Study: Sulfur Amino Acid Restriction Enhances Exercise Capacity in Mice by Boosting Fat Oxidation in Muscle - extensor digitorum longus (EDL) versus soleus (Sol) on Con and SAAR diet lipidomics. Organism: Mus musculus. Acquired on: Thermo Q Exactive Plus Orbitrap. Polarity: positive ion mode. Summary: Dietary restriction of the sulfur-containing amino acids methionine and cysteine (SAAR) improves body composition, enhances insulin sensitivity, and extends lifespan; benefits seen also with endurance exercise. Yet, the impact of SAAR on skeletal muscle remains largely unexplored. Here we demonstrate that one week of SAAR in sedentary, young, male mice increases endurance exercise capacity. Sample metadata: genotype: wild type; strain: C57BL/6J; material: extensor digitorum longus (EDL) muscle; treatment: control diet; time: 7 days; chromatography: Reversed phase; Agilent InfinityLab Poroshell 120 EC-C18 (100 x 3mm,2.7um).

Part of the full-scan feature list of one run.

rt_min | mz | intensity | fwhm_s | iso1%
12.03 | 969.570 | 3.5e6 | 8 | 58
12.03 | 553.263 | 3.0e6 | 10 | 28
12.06 | 723.601 | 4.0e7 | 10 | 48
12.06 | 413.266 | 7.9e6 | 10 | 27
12.06 | 702.508 | 4.6e6 | 8 | 41
12.06 | 724.489 | 4.0e6 | 8 | 43
12.08 | 703.628 | 9.7e6 | 17 | 29
12.20 | 637.625 | 4.2e6 | 11 | 44
12.29 | 678.507 | 8.3e6 | 10 | 40
12.31 | 756.698 | 3.4e6 | 11 | 53
12.34 | 657.593 | 2.3e7 | 11 | 48
12.34 | 679.575 | 5.9e6 | 8 | 44
12.36 | 366.373 | 1.3e7 | 8 | 25
12.36 | 728.522 | 7.9e6 | 15 | 46
12.36 | 441.373 | 2.6e6 | 56 | 32
12.45 | 388.357 | 4.6e7 | 10 | 29
12.45 | 475.462 | 8.7e6 | 10 | 34
12.45 | 461.446 | 8.0e6 | 10 | 32
12.45 | 479.482 | 7.6e6 | 10 | 33
12.45 | 496.509 | 6.7e6 | 10 | 34
12.45 | 701.561 | 5.7e6 | 13 | 40
12.45 | 487.462 | 5.5e6 | 10 | 34
12.45 | 775.711 | 2.9e6 | 29 | 46
12.59 | 704.522 | 3.9e7 | 13 | 43
12.59 | 726.504 | 2.8e6 | 13 | 42
12.62 | 802.538 | 7.9e6 | 13 | 50
12.64 | 689.560 | 4.0e6 | 10 | 42
12.66 | 934.641 | 7.6e6 | 10 | 62
12.71 | 683.609 | 4.7e6 | 17 | 49
12.73 | 719.570 | 7.8e6 | 10 | 45
12.76 | 766.559 | 8.8e6 | 8 | 41
12.76 | 577.519 | 6.3e6 | 8 | 41
12.76 | 788.724 | 3.4e6 | 45 | 53
12.76 | 749.533 | 2.8e6 | 8 | 44
12.76 | 746.677 | 2.7e6 | 45 | 48
12.78 | 728.523 | 6.6e6 | 10 | 47
12.78 | 774.708 | 3.4e6 | 46 | -
12.78 | 692.523 | 3.2e6 | 10 | 43
12.78 | 698.455 | 3.2e6 | 8 | 44
12.83 | 928.591 | 6.0e6 | 10 | 50
